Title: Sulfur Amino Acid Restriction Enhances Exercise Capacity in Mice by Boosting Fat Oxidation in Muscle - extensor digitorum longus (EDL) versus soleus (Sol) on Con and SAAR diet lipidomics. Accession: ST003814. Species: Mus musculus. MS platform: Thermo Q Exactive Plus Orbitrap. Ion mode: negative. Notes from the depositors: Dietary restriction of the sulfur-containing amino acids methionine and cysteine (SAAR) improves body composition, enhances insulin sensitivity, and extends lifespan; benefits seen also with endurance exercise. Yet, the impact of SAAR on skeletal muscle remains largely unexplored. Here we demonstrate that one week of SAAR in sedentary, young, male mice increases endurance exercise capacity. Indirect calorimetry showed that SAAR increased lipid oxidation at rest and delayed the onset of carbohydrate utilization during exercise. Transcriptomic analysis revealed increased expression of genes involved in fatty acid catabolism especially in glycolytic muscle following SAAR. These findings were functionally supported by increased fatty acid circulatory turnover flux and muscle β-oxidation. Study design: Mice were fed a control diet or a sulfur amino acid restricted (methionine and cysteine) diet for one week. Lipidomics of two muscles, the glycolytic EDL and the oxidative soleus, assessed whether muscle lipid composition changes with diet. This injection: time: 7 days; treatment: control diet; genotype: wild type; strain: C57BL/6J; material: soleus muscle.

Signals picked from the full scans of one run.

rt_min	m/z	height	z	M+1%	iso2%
14.00	876.576	3.4e5	1	65	-
14.00	778.596	2.8e5	1	60	-
14.00	671.584	2.8e5	-	-	-
14.00	818.545	2.5e5	-	-	-
14.00	752.274	2.5e5	-	-	-
14.00	733.564	2.4e5	-	-	-
14.00	594.510	2.4e5	-	-	-
14.00	819.549	2.4e5	-	-	-
14.00	716.299	2.3e5	-	-	-
14.00	848.543	1.9e5	-	-	-
14.00	479.447	1.8e5	-	-	-
14.00	553.484	1.4e5	-	-	-
14.00	659.548	1.3e5	-	-	-
14.02	823.622	6.2e5	1	62	-
14.02	533.421	6.1e5	1	38	-
14.02	764.171	5.5e5	-	-	-
14.02	223.028	4.6e5	-	-	-
14.02	924.597	4.1e5	1	47	-
14.02	815.562	3.5e5	-	-	-
14.02	327.233	3.4e5	-	-	-
14.02	825.635	3.2e5	1	44	-
14.02	820.551	2.1e5	-	-	-
14.02	851.656	2.0e5	-	-	-
14.02	239.060	1.3e5	-	-	-
14.02	862.561	1.2e5	-	-	-
14.04	709.430	5.2e5	-	-	-
14.04	948.594	5.0e5	1	68	-
14.04	991.490	4.2e5	-	-	-
14.04	768.553	2.8e5	-	-	-
14.04	828.573	2.7e5	-	-	-
14.04	745.408	2.6e5	1	74	-
14.04	309.101	2.6e5	-	-	-
14.04	593.588	2.1e5	-	-	-
14.04	853.579	1.9e5	-	-	-
14.04	663.629	1.9e5	1	62	-
14.04	847.485	1.5e5	-	-	-
14.04	997.766	1.2e5	-	-	-
14.04	938.385	1.0e5	-	-	-
14.07	871.623	7.0e5	1	69	-
14.07	825.503	5.9e5	-	-	-
